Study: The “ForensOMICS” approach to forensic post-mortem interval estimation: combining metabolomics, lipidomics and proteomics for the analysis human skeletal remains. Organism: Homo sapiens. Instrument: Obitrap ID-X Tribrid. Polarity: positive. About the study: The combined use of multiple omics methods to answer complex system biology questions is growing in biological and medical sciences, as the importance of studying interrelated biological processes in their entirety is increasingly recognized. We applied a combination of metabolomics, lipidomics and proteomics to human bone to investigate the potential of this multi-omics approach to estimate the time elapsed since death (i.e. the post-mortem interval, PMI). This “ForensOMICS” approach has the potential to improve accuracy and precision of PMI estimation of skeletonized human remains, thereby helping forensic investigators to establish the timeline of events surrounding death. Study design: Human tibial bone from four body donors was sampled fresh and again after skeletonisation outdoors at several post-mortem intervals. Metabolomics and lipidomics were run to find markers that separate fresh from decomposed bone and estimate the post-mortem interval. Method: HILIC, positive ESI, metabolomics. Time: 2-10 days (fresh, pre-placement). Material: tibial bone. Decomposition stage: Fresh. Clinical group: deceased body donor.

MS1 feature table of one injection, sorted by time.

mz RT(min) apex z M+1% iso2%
210.0842 3.99 1.2e5 - - -
429.2446 3.99 1.2e5 - - -
203.0396 3.99 1.1e5 - - -
365.1428 3.99 1.0e5 - - -
363.1634 3.99 9.4e4 - - -
210.1230 3.99 7.9e4 - - -
211.1070 3.99 7.7e4 - - -
138.0657 3.99 7.3e4 - - -
355.1967 3.99 7.2e4 - - -
266.1102 4.00 4.2e5 1 13 -
529.2964 4.00 1.1e5 - - -
199.1070 4.00 8.7e4 - - -
305.1560 4.00 8.1e4 - - -
131.0810 4.02 2.9e5 - - -
382.2081 4.02 1.5e5 - - -
226.0678 4.02 1.0e5 - - -
108.0803 4.02 9.4e4 - - -
451.2270 4.02 7.3e4 - - -
404.1900 4.02 7.2e4 - - -
103.0992 4.03 1.9e5 - - -
764.5464 4.03 9.7e4 - - -
694.3170 4.03 7.5e4 - - -
280.0894 4.03 1.1e5 - - -
114.0544 4.05 2.5e5 - - -
118.0857 4.05 2.1e5 - - -
282.1187 4.05 1.5e5 - - -
102.1053 4.05 1.3e5 - - -
101.0593 4.06 4.4e5 - - -
203.1383 4.06 4.3e5 1 13 -
120.0803 4.07 1.9e5 - - -
158.0243 4.07 1.7e5 - - -
245.1123 4.07 1.5e5 - - -
731.9578 4.08 9.6e4 - - -
841.5214 4.08 7.2e4 - - -
159.5345 4.09 1.3e5 - - -
160.6834 4.09 1.1e5 - - -
902.1251 4.09 9.3e4 - - -
141.1129 4.10 4.0e5 - - -
293.2425 4.10 3.4e5 1 22 -
813.5704 4.10 3.3e5 - - -
537.6749 4.10 2.3e5 - - -
577.3646 4.10 1.9e5 2 40 -
800.0570 4.10 1.5e5 2 64 -
523.3340 4.10 1.2e5 - - -
536.4017 4.10 9.5e4 - - -
160.6795 4.11 3.5e5 - - -
159.5385 4.11 3.5e5 - - -
491.3729 4.11 2.5e5 2 50 -
816.6381 4.11 1.9e5 - - -
792.5599 4.11 1.7e5 - - -
578.0768 4.11 1.6e5 - - -
567.0254 4.11 1.5e5 3 67 -
709.9452 4.11 1.3e5 2 62 -
508.6587 4.11 1.3e5 3 124 -
905.6933 4.11 1.1e5 - - -
494.8106 4.12 3.6e5 1 25 -
623.9522 4.12 3.6e5 - - -
161.1139 4.12 3.1e5 - - -
726.5219 4.12 3.1e5 - - -
173.4597 4.12 3.1e5 - - -
564.3572 4.12 2.8e5 1 33 -
756.0307 4.12 2.5e5 - - -
505.8899 4.12 2.5e5 2 38 -
572.4303 4.12 2.3e5 2 38 -
948.7166 4.12 2.1e5 1 71 -
772.6120 4.12 1.9e5 1 45 -
836.0846 4.12 1.9e5 - - -
552.3503 4.12 1.9e5 3 90 -
581.7011 4.12 1.8e5 - - -
687.9317 4.12 1.7e5 2 48 -
445.2869 4.12 1.6e5 - - -
865.5940 4.12 1.6e5 - - -
471.7947 4.12 1.5e5 - - -
602.4411 4.12 1.5e5 - - -
879.6092 4.12 1.5e5 2 94 -
592.4176 4.12 1.4e5 3 138 -
778.5453 4.12 1.4e5 - - -
775.4821 4.12 1.3e5 - - -
843.5811 4.12 1.3e5 1 50 -
558.4151 4.12 1.2e5 - - -
700.5551 4.12 1.2e5 - - -
832.6329 4.12 1.2e5 - - -
684.5596 4.12 1.2e5 - - -
599.8799 4.12 1.2e5 - - -
553.7231 4.12 1.2e5 3 107 -
797.4946 4.12 1.1e5 - - -
453.7841 4.12 1.1e5 - - -
534.0507 4.12 1.1e5 3 69 -
822.5541 4.12 1.1e5 - - -
332.1262 4.12 1.1e5 - - -
464.4293 4.12 1.0e5 - - -
921.6891 4.12 1.0e5 - - -
616.9580 4.12 1.0e5 - - -
636.7792 4.12 1.0e5 - - -
393.2091 4.12 9.9e4 - - -
756.5326 4.12 9.9e4 - - -
923.6351 4.12 9.8e4 - - -
680.4758 4.12 9.7e4 - - -
964.7107 4.12 9.7e4 1 69 -
993.7464 4.12 9.5e4 - - -
819.5086 4.12 9.4e4 - - -
437.2349 4.12 9.3e4 - - -
111.0548 4.12 8.2e4 - - -
540.4458 4.12 8.1e4 - - -
187.1072 4.12 7.6e4 - - -
249.1226 4.12 7.5e4 - - -
611.3861 4.12 7.4e4 - - -
729.5897 4.12 7.3e4 - - -
740.4621 4.12 7.3e4 - - -
112.0865 4.13 1.9e5 - - -
160.1221 4.13 1.5e5 - - -
363.1649 4.13 1.2e5 - - -
478.9737 4.13 9.8e4 3 110 -
494.3202 4.13 9.0e4 - - -
583.0735 4.13 9.0e4 - - -
415.2180 4.13 7.5e4 - - -
535.9003 4.14 3.1e5 - - -
550.4174 4.14 2.2e5 - - -
144.1126 4.14 2.1e5 - - -
300.1544 4.14 2.0e5 - - -
621.3910 4.14 1.9e5 - - -
753.4697 4.14 1.9e5 2 77 -
652.4091 4.14 1.8e5 - - -
857.5966 4.14 1.8e5 - - -
607.0928 4.14 1.7e5 3 67 -
482.4039 4.14 1.7e5 - - -
876.6588 4.14 1.7e5 1 42 -
665.9189 4.14 1.6e5 - - -
860.6642 4.14 1.6e5 1 77 -
814.5740 4.14 1.5e5 - - -
528.4046 4.14 1.4e5 - - -
771.0487 4.14 1.4e5 - - -
213.1702 4.14 1.3e5 - - -
533.3390 4.14 1.3e5 2 59 -
563.7362 4.14 1.2e5 - - -
252.1333 4.14 1.1e5 - - -
596.3764 4.14 1.1e5 3 154 -
549.0609 4.14 1.1e5 - - -
155.1174 4.14 1.1e5 - - -
888.1063 4.14 1.1e5 - - -
596.5077 4.14 1.0e5 - - -
483.8766 4.14 9.8e4 - - -
489.3132 4.14 9.7e4 - - -
859.1000 4.14 9.1e4 - - -
570.4557 4.14 9.0e4 - - -
555.8537 4.14 8.2e4 - - -
359.1916 4.14 8.0e4 - - -
429.2451 4.14 7.9e4 - - -
170.0918 4.15 2.3e5 - - -
384.2236 4.15 1.1e5 - - -
125.0705 4.15 1.1e5 - - -
153.0654 4.17 1.1e5 - - -
424.2183 4.18 1.5e5 - - -
409.2187 4.18 8.7e4 - - -
150.0578 4.19 2.1e5 - - -
279.1557 4.19 1.6e5 - - -
311.1703 4.19 1.2e5 - - -
428.2492 4.19 1.1e5 - - -
328.1966 4.19 1.1e5 - - -
385.1477 4.19 9.7e4 - - -
463.2269 4.19 9.5e4 - - -
450.2315 4.19 9.1e4 - - -
441.2447 4.20 2.0e5 1 19 -
201.1227 4.21 4.2e5 1 11 -
113.1068 4.21 3.3e5 - - -
172.0396 4.21 1.1e5 - - -
346.1388 4.21 8.9e4 - - -
154.0969 4.22 3.7e5 - - -
135.0911 4.22 1.0e5 - - -
393.1881 4.22 7.4e4 - - -
275.1016 4.23 1.7e5 1 25 -
385.2075 4.23 1.3e5 - - -
247.1069 4.23 1.2e5 - - -
139.0473 4.23 1.0e5 - - -
583.2492 4.23 8.5e4 - - -
156.0762 4.23 3.0e5 - - -
158.1282 4.23 2.8e5 - - -
467.2600 4.23 1.6e5 - - -
141.1017 4.23 1.1e5 - - -
183.1121 4.23 7.9e4 - - -
157.0602 4.23 7.6e4 - - -
203.1383 4.24 4.0e5 - - -
351.1631 4.24 3.2e5 1 14 -
489.2420 4.24 3.1e5 1 19 -
312.1543 4.24 2.8e5 - - -
669.3222 4.24 2.4e5 1 35 -
110.0596 4.24 2.2e5 - - -
643.9058 4.24 1.9e5 - - -
799.5548 4.24 1.8e5 - - -
772.6117 4.24 1.7e5 - - -
821.5676 4.24 1.7e5 1 29 -
731.4560 4.24 1.7e5 - - -
322.1362 4.24 1.6e5 - - -
329.1809 4.24 1.5e5 - - -
160.1326 4.24 1.5e5 - - -
534.0507 4.24 1.4e5 - - -
152.0813 4.24 1.2e5 - - -
858.5996 4.24 1.1e5 - - -
508.4557 4.24 1.1e5 - - -
286.1388 4.24 9.8e4 - - -
